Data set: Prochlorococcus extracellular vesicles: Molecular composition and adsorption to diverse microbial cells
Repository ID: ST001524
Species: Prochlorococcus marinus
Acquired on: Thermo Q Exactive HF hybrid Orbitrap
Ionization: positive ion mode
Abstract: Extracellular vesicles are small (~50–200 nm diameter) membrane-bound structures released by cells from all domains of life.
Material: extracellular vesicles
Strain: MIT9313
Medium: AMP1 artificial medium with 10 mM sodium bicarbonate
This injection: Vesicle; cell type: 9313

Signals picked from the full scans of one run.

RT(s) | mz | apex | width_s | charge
4 | 219.047 | 3.5e6 | 4 | 1
5 | 214.089 | 9.8e8 | 4 | 1
5 | 158.027 | 9.8e7 | 4 | 1
5 | 141.000 | 3.5e7 | 4 | 1
5 | 95.050 | 1.3e7 | 4 | 1
5 | 212.074 | 1.1e7 | 6 | 1
5 | 123.079 | 4.7e6 | 4 | -
5 | 163.133 | 4.1e6 | 5 | 1
5 | 112.051 | 2.5e6 | 5 | -
5 | 100.076 | 1.9e6 | 5 | 1
5 | 210.059 | 1.1e6 | 4 | -
5 | 170.027 | 1.0e6 | 4 | -
5 | 107.071 | 9.0e5 | 5 | -
5 | 213.282 | 7.9e5 | 4 | -
5 | 214.901 | 7.0e5 | 4 | -
5 | 81.034 | 6.4e5 | 5 | -
5 | 230.084 | 6.1e5 | 4 | -
6 | 124.087 | 3.9e7 | 4 | 1
6 | 98.072 | 3.0e7 | 3 | -
6 | 231.116 | 2.2e7 | 5 | 1
6 | 118.065 | 1.0e7 | 3 | 1
6 | 84.056 | 5.0e6 | 5 | -
6 | 111.092 | 3.9e6 | 4 | -
6 | 99.056 | 3.9e6 | 4 | -
6 | 85.040 | 2.8e6 | 5 | -
6 | 97.077 | 2.8e6 | 5 | -
6 | 140.082 | 2.4e6 | 4 | -
6 | 113.071 | 2.3e6 | 4 | -
6 | 228.069 | 1.8e6 | 4 | 1
6 | 125.071 | 1.4e6 | 6 | -
6 | 137.082 | 1.3e6 | 4 | -
6 | 86.061 | 1.3e6 | 4 | -
6 | 109.076 | 1.1e6 | 6 | -
6 | 149.082 | 9.3e5 | 4 | -
6 | 236.073 | 8.5e5 | 4 | -
6 | 94.066 | 8.0e5 | 27 | -
6 | 84.045 | 6.7e5 | 5 | -
6 | 136.087 | 6.6e5 | 6 | -
6 | 102.055 | 6.1e5 | 5 | -
6 | 101.035 | 5.8e5 | 3 | -
7 | 179.093 | 8.9e6 | 4 | -
7 | 101.071 | 1.9e6 | 6 | -
7 | 125.082 | 1.6e6 | 4 | -
7 | 90.092 | 1.5e6 | 7 | -
7 | 138.066 | 1.2e6 | 4 | -
7 | 197.104 | 1.1e6 | 4 | -
7 | 167.093 | 1.0e6 | 5 | -
7 | 111.056 | 9.9e5 | 6 | -
7 | 153.077 | 9.7e5 | 3 | -
7 | 126.066 | 9.7e5 | 5 | -
7 | 111.067 | 8.3e5 | 4 | -
7 | 127.087 | 8.2e5 | 18 | -
7 | 178.109 | 7.2e5 | 5 | -
7 | 202.109 | 6.0e5 | 5 | -
7 | 87.056 | 5.8e5 | 7 | -
8 | 234.918 | 2.6e7 | 5 | -
8 | 274.910 | 1.9e7 | 4 | -
8 | 340.882 | 8.3e6 | 4 | -
8 | 87.092 | 2.6e6 | 5 | -
8 | 126.103 | 2.4e6 | 6 | -
8 | 113.108 | 6.2e5 | 6 | -
9 | 128.954 | 1.2e8 | 5 | -
9 | 144.927 | 1.9e7 | 5 | -
9 | 114.103 | 8.2e5 | 5 | -
10 | 107.967 | 5.8e5 | 11 | -
37 | 536.166 | 1.4e6 | 7 | 1
37 | 171.149 | 9.0e5 | 23 | -
39 | 102.128 | 1.2e6 | 180 | -
43 | 178.123 | 2.6e6 | 95 | 1
101 | 250.988 | 3.6e6 | 76 | 1
101 | 265.003 | 1.4e6 | 76 | -
101 | 292.014 | 8.1e5 | 75 | 1
102 | 784.523 | 1.3e7 | 6 | 1
102 | 782.508 | 1.2e7 | 6 | 1
102 | 810.539 | 8.0e6 | 6 | 1
102 | 812.555 | 5.9e6 | 7 | 1
102 | 824.518 | 4.2e6 | 6 | 1
102 | 789.479 | 1.4e6 | 7 | 1
102 | 736.513 | 1.3e6 | 6 | 1
102 | 547.472 | 1.2e6 | 5 | 1
102 | 787.463 | 1.1e6 | 7 | 1
102 | 815.495 | 8.2e5 | 7 | 1
102 | 239.139 | 7.7e5 | 9 | 1
102 | 190.107 | 6.4e5 | 9 | -
102 | 756.492 | 6.3e5 | 6 | 1
102 | 817.510 | 6.0e5 | 7 | 1
102 | 808.524 | 6.5e6 | 6 | 1
102 | 796.487 | 3.2e6 | 6 | 1
102 | 806.508 | 1.1e6 | 6 | 1
103 | 780.493 | 4.9e6 | 6 | 1
103 | 182.140 | 1.2e6 | 10 | 1
103 | 842.529 | 6.7e5 | 6 | 1
107 | 312.040 | 6.2e5 | 9 | -
107 | 466.176 | 5.8e5 | 6 | 1
109 | 416.228 | 6.9e5 | 7 | 1
113 | 413.266 | 9.6e5 | 5 | 1
114 | 391.284 | 2.8e6 | 6 | 1
114 | 568.427 | 7.3e5 | 9 | -
114 | 149.023 | 6.3e5 | 6 | -
114 | 531.391 | 6.2e5 | 6 | 1
116 | 718.546 | 1.0e7 | 7 | 1
116 | 716.531 | 5.3e6 | 7 | 1
116 | 723.502 | 4.1e6 | 7 | 1
116 | 720.561 | 3.4e6 | 7 | 1
116 | 285.242 | 2.8e6 | 7 | 1
116 | 732.526 | 2.0e6 | 6 | 1
116 | 721.486 | 1.9e6 | 7 | 1
116 | 725.516 | 1.4e6 | 7 | 1
116 | 311.258 | 7.7e5 | 7 | 1
116 | 521.457 | 6.6e5 | 6 | 1
117 | 737.482 | 3.3e6 | 6 | 1
117 | 393.286 | 7.4e5 | 6 | 1
121 | 243.183 | 2.8e6 | 7 | 2
122 | 316.212 | 2.3e6 | 7 | 1
122 | 118.065 | 5.5e5 | 16 | 1
127 | 882.615 | 1.0e6 | 8 | 1
129 | 288.290 | 6.9e5 | 15 | 1
130 | 128.954 | 6.5e6 | 37 | 1
130 | 144.927 | 1.5e6 | 38 | -
133 | 171.149 | 9.6e5 | 8 | 1
133 | 563.266 | 6.7e5 | 14 | 1
138 | 274.165 | 1.2e6 | 7 | 1
141 | 221.170 | 1.1e6 | 8 | 2
142 | 432.280 | 1.2e6 | 7 | 1
144 | 388.254 | 2.2e6 | 7 | 1
145 | 302.196 | 6.0e6 | 9 | 1
147 | 344.228 | 4.3e6 | 6 | 1
147 | 327.201 | 8.1e5 | 6 | 1
147 | 349.183 | 5.9e5 | 9 | 1
149 | 192.160 | 4.5e6 | 7 | 1
150 | 300.202 | 4.8e6 | 6 | 1
150 | 283.175 | 2.7e6 | 6 | 1
150 | 305.157 | 1.9e6 | 7 | 1
150 | 242.284 | 1.6e6 | 120 | 1
153 | 239.149 | 7.8e6 | 6 | 1
153 | 261.131 | 3.3e6 | 6 | 1
153 | 256.175 | 3.1e6 | 6 | 1
153 | 174.149 | 1.6e6 | 8 | 1
153 | 277.105 | 6.6e5 | 7 | 1
156 | 181.026 | 3.9e6 | 6 | 1
156 | 222.053 | 3.1e6 | 6 | 1
156 | 198.053 | 2.2e6 | 5 | 1
156 | 114.092 | 1.6e6 | 11 | 1
156 | 321.132 | 9.3e5 | 6 | 1
157 | 195.123 | 1.6e7 | 4 | 1
157 | 217.105 | 5.7e6 | 5 | 1
157 | 212.149 | 1.9e6 | 4 | 1
157 | 233.079 | 6.5e5 | 5 | -
158 | 206.139 | 3.1e6 | 4 | 1
158 | 253.191 | 2.6e6 | 5 | 1
158 | 239.139 | 7.0e5 | 6 | -
158 | 130.086 | 5.7e5 | 26 | -
159 | 202.180 | 1.0e7 | 5 | 1
159 | 244.264 | 1.1e6 | 6 | 1
160 | 132.102 | 1.3e7 | 6 | 1
160 | 173.078 | 2.6e6 | 10 | 1
160 | 151.096 | 2.0e6 | 9 | 1
160 | 283.166 | 1.3e6 | 6 | 2
160 | 168.123 | 7.3e5 | 10 | -
161 | 142.117 | 4.5e6 | 279 | -
161 | 97.077 | 1.0e6 | 19 | 1
161 | 225.207 | 7.2e5 | 155 | 1
162 | 83.061 | 5.0e6 | 148 | 1
162 | 164.067 | 2.2e6 | 35 | 1
179 | 239.175 | 1.9e6 | 27 | -
192 | 536.166 | 8.1e5 | 7 | 1
192 | 171.149 | 7.9e5 | 12 | 1
259 | 150.112 | 8.9e5 | 6 | 1
260 | 243.207 | 2.0e6 | 7 | 1
260 | 244.263 | 1.5e6 | 8 | 1
300 | 391.094 | 7.4e5 | 123 | -
307 | 141.113 | 6.7e7 | 279 | -
307 | 142.111 | 1.1e6 | 279 | -
308 | 383.153 | 8.0e5 | 28 | 1
325 | 312.041 | 8.0e5 | 331 | 1
363 | 134.118 | 1.0e6 | 15 | 1
368 | 391.094 | 6.0e5 | 153 | 1
394 | 144.982 | 6.5e5 | 435 | -
395 | 168.069 | 6.9e5 | 164 | -
396 | 132.102 | 4.0e6 | 340 | -
404 | 199.181 | 5.8e5 | 22 | 1
407 | 83.061 | 4.3e6 | 763 | -
414 | 118.123 | 9.0e5 | 16 | 1
436 | 225.207 | 6.9e5 | 202 | -
444 | 127.073 | 2.2e6 | 13 | 1
444 | 95.061 | 1.1e6 | 299 | 1
451 | 153.077 | 6.9e5 | 42 | 1
463 | 104.071 | 2.6e6 | 313 | 1
465 | 234.077 | 1.6e6 | 399 | -
466 | 171.113 | 5.9e6 | 347 | -
466 | 164.067 | 4.2e6 | 88 | 1
466 | 112.087 | 2.8e6 | 188 | 1
466 | 194.118 | 2.0e6 | 392 | -
466 | 123.041 | 1.5e6 | 80 | -
466 | 130.123 | 8.8e5 | 162 | 1
468 | 98.072 | 2.6e6 | 361 | -
468 | 142.111 | 1.2e6 | 195 | -
468 | 139.018 | 6.5e5 | 75 | -
470 | 133.099 | 7.4e5 | 23 | 1
474 | 118.087 | 1.1e7 | 186 | 1
474 | 142.117 | 5.1e6 | 196 | -
474 | 172.116 | 5.5e5 | 336 | -
477 | 141.113 | 7.8e7 | 195 | -
488 | 85.077 | 9.6e5 | 126 | 1
488 | 103.087 | 6.3e5 | 7 | -
500 | 222.112 | 3.6e6 | 180 | -
500 | 214.090 | 1.6e6 | 111 | 1
514 | 213.099 | 1.9e6 | 105 | -
518 | 182.140 | 9.7e5 | 108 | -
521 | 212.095 | 2.6e7 | 106 | -
526 | 122.081 | 4.0e6 | 12 | 1
560 | 97.076 | 6.5e5 | 4 | -
568 | 97.077 | 6.1e5 | 23 | -
577 | 178.123 | 4.6e6 | 17 | 1
594 | 662.061 | 6.2e5 | 74 | 1
599 | 550.063 | 8.0e5 | 68 | -
600 | 555.056 | 8.3e5 | 64 | -
603 | 554.057 | 1.6e6 | 69 | -
603 | 242.223 | 5.6e5 | 12 | 1
605 | 552.060 | 1.8e6 | 68 | -
605 | 607.060 | 8.7e5 | 69 | -
606 | 707.076 | 2.5e6 | 86 | 1
606 | 874.074 | 6.6e5 | 47 | 1
607 | 709.073 | 1.1e7 | 83 | -
607 | 716.061 | 1.7e6 | 73 | -
607 | 718.058 | 8.3e5 | 73 | -
611 | 872.077 | 5.6e5 | 59 | -
612 | 710.071 | 1.1e6 | 73 | -
612 | 503.051 | 9.5e5 | 73 | -
612 | 395.047 | 7.5e5 | 82 | -
615 | 499.057 | 2.7e6 | 74 | -
615 | 177.044 | 1.7e6 | 88 | -
615 | 342.044 | 1.6e6 | 92 | -
615 | 287.044 | 9.4e5 | 81 | -
615 | 283.050 | 8.8e5 | 82 | -
615 | 450.048 | 8.5e5 | 86 | -
615 | 556.054 | 5.8e5 | 67 | -
616 | 713.067 | 2.5e7 | 86 | 1
616 | 711.070 | 2.2e7 | 86 | 1
616 | 717.061 | 1.1e7 | 86 | -
616 | 719.058 | 5.0e6 | 83 | -
616 | 448.051 | 2.2e6 | 83 | -
616 | 497.060 | 1.9e6 | 73 | -
616 | 501.054 | 1.9e6 | 74 | -
616 | 721.055 | 1.7e6 | 75 | -
616 | 393.050 | 1.4e6 | 86 | -
616 | 442.060 | 1.1e6 | 86 | -
616 | 660.064 | 8.2e5 | 74 | 1
616 | 658.067 | 7.8e5 | 76 | -
616 | 873.075 | 6.4e5 | 44 | -
616 | 389.056 | 5.8e5 | 88 | -
617 | 179.041 | 1.7e6 | 88 | -
617 | 605.063 | 7.7e5 | 69 | -
617 | 495.063 | 6.4e5 | 77 | -
618 | 340.047 | 3.9e6 | 93 | -
618 | 553.059 | 1.6e6 | 71 | -
618 | 391.053 | 1.4e6 | 86 | -
618 | 285.047 | 1.4e6 | 85 | -
618 | 551.062 | 1.1e6 | 68 | -
619 | 338.050 | 4.9e6 | 93 | -
619 | 446.054 | 3.4e6 | 83 | -
619 | 444.057 | 3.0e6 | 86 | -
620 | 336.053 | 2.5e6 | 92 | -
621 | 194.010 | 3.2e6 | 50 | 1
621 | 198.004 | 6.4e5 | 41 | -
623 | 198.011 | 3.2e6 | 39 | 1
626 | 182.033 | 5.1e6 | 15 | 1
627 | 165.133 | 6.8e5 | 19 | 1
628 | 148.106 | 3.2e6 | 19 | 1
636 | 171.113 | 3.7e6 | 74 | -
644 | 104.071 | 2.0e6 | 82 | -
646 | 142.117 | 2.2e6 | 337 | 1
646 | 151.035 | 1.1e6 | 158 | 1
647 | 192.062 | 9.8e5 | 161 | -
652 | 181.031 | 1.6e6 | 147 | -
662 | 100.113 | 1.0e6 | 35 | -
664 | 141.113 | 3.4e7 | 338 | -
664 | 93.074 | 2.1e6 | 9 | 1
670 | 132.102 | 2.0e6 | 778 | -
690 | 112.087 | 1.4e6 | 337 | -
692 | 103.087 | 8.2e5 | 5 | -
692 | 119.082 | 5.9e5 | 4 | -
706 | 114.559 | 6.5e5 | 784 | -
715 | 178.123 | 1.2e6 | 148 | -
758 | 180.044 | 2.6e6 | 160 | -
758 | 197.008 | 1.0e6 | 147 | -
759 | 199.041 | 1.0e6 | 147 | -
769 | 124.041 | 1.1e6 | 159 | -
772 | 123.041 | 8.8e6 | 161 | -
772 | 125.038 | 1.3e6 | 161 | 1
774 | 139.018 | 3.9e6 | 158 | -
776 | 157.170 | 1.0e6 | 39 | 1
778 | 312.041 | 7.2e5 | 23 | 1
835 | 140.011 | 5.9e5 | 81 | -
843 | 116.082 | 1.3e6 | 42 | -
851 | 103.087 | 1.0e6 | 19 | 1
854 | 265.003 | 9.3e5 | 178 | 1
854 | 415.885 | 8.7e5 | 138 | -
855 | 302.981 | 9.9e5 | 174 | -
857 | 100.087 | 1.6e6 | 33 | -
858 | 300.983 | 7.1e6 | 175 | 1
858 | 414.884 | 6.7e6 | 156 | -
858 | 316.961 | 1.0e6 | 178 | -
858 | 416.882 | 9.0e5 | 134 | -
859 | 357.934 | 8.1e6 | 156 | 1
859 | 373.912 | 1.0e6 | 173 | -
865 | 250.988 | 2.8e6 | 206 | -
874 | 379.916 | 8.0e5 | 238 | 1
920 | 244.033 | 4.8e6 | 233 | 1
920 | 260.011 | 1.0e6 | 241 | -
920 | 204.007 | 8.9e5 | 235 | -
920 | 436.867 | 7.4e5 | 154 | -
921 | 221.017 | 7.9e5 | 231 | -
928 | 203.007 | 7.8e6 | 240 | -
928 | 205.004 | 1.1e6 | 239 | -
928 | 246.031 | 7.0e5 | 182 | -
949 | 218.984 | 1.0e6 | 249 | -
952 | 420.930 | 7.4e5 | 247 | -
955 | 477.881 | 8.1e5 | 214 | -
955 | 534.830 | 6.9e5 | 191 | 1
960 | 171.149 | 1.0e6 | 5 | 1
960 | 536.166 | 9.5e5 | 5 | 1
962 | 102.128 | 7.1e5 | 719 | -
966 | 119.082 | 6.1e5 | 5 | -
996 | 86.072 | 4.3e6 | 44 | -
999 | 367.094 | 1.1e6 | 27 | 1
1015 | 165.068 | 2.8e6 | 423 | 1
1018 | 123.041 | 8.7e6 | 489 | 1
1020 | 164.067 | 2.7e7 | 424 | -
1020 | 166.064 | 4.0e6 | 423 | -
1023 | 125.038 | 1.3e6 | 476 | -
1028 | 151.035 | 1.0e6 | 480 | -
1032 | 103.087 | 9.5e5 | 7 | -
1032 | 119.082 | 6.2e5 | 10 | -
1036 | 192.062 | 9.5e5 | 424 | 1
1047 | 197.009 | 8.5e5 | 210 | -
1053 | 260.997 | 6.5e5 | 260 | 1
1054 | 181.031 | 9.4e5 | 185 | -
1054 | 199.042 | 8.3e5 | 219 | -
1056 | 139.018 | 4.5e6 | 425 | 1
1062 | 182.078 | 6.7e5 | 425 | -
1068 | 87.092 | 1.2e6 | 4 | -
1068 | 111.092 | 5.6e5 | 51 | -
1085 | 180.044 | 3.1e6 | 424 | 1
1091 | 141.051 | 1.8e6 | 483 | 1
1102 | 103.087 | 1.1e6 | 7 | -
1102 | 119.082 | 6.1e5 | 7 | -
1215 | 214.090 | 1.7e6 | 182 | -
1225 | 118.087 | 6.3e6 | 774 | -
1225 | 222.112 | 2.5e6 | 778 | -
1253 | 114.103 | 1.2e6 | 4 | -
1253 | 87.092 | 7.4e5 | 7 | -
1253 | 145.097 | 6.3e5 | 4 | -
1253 | 111.092 | 6.1e5 | 7 | -
1275 | 114.103 | 1.5e6 | 4 | -
1275 | 140.082 | 1.3e6 | 390 | 1
1275 | 111.092 | 7.7e5 | 4 | -
1275 | 126.066 | 7.1e5 | 375 | 1
1275 | 113.071 | 6.5e5 | 456 | -
1275 | 144.982 | 5.8e5 | 143 | -
1305 | 414.884 | 1.8e6 | 143 | -
1305 | 357.934 | 2.0e6 | 177 | -
1305 | 436.867 | 6.3e5 | 154 | 1
1314 | 88.076 | 6.1e5 | 780 | -
1315 | 111.092 | 5.5e5 | 7 | -
1316 | 122.072 | 1.4e6 | 580 | -
1317 | 98.072 | 3.5e6 | 782 | -
1326 | 114.092 | 9.7e5 | 764 | -
1340 | 379.916 | 6.9e5 | 222 | 1
1341 | 119.082 | 1.2e6 | 29 | -
1353 | 127.087 | 6.4e5 | 16 | -
1356 | 87.092 | 1.8e6 | 10 | 1
1357 | 101.071 | 1.2e6 | 448 | -
1357 | 97.077 | 1.2e6 | 447 | -
1357 | 124.087 | 8.1e5 | 793 | -
1361 | 110.072 | 1.4e6 | 465 | -
1372 | 103.087 | 1.4e6 | 23 | 1
1372 | 85.077 | 1.0e6 | 75 | -
1381 | 242.999 | 1.1e6 | 50 | 1
1386 | 137.984 | 5.5e5 | 21 | -
1387 | 262.907 | 2.2e6 | 18 | -
1387 | 223.955 | 1.3e6 | 14 | 1
1387 | 163.033 | 1.3e6 | 20 | 1
1387 | 122.007 | 1.2e6 | 41 | 1
1388 | 284.889 | 1.3e6 | 10 | -
1388 | 222.921 | 1.2e6 | 11 | 1
1388 | 142.948 | 8.5e6 | 16 | -
1388 | 183.975 | 4.9e6 | 15 | 1
1388 | 161.999 | 1.1e6 | 15 | -
1388 | 203.956 | 5.8e5 | 15 | -
1389 | 120.972 | 1.5e6 | 12 | 1
1389 | 144.927 | 1.1e6 | 13 | -
1389 | 306.871 | 1.1e6 | 9 | -
1389 | 244.903 | 1.1e6 | 12 | 1
1390 | 164.930 | 1.6e7 | 17 | -
1390 | 186.944 | 4.0e6 | 17 | 1
1390 | 205.957 | 1.3e6 | 19 | -
1390 | 328.885 | 8.4e5 | 10 | 1
1391 | 99.056 | 8.0e5 | 455 | -
1392 | 204.923 | 6.7e6 | 18 | -
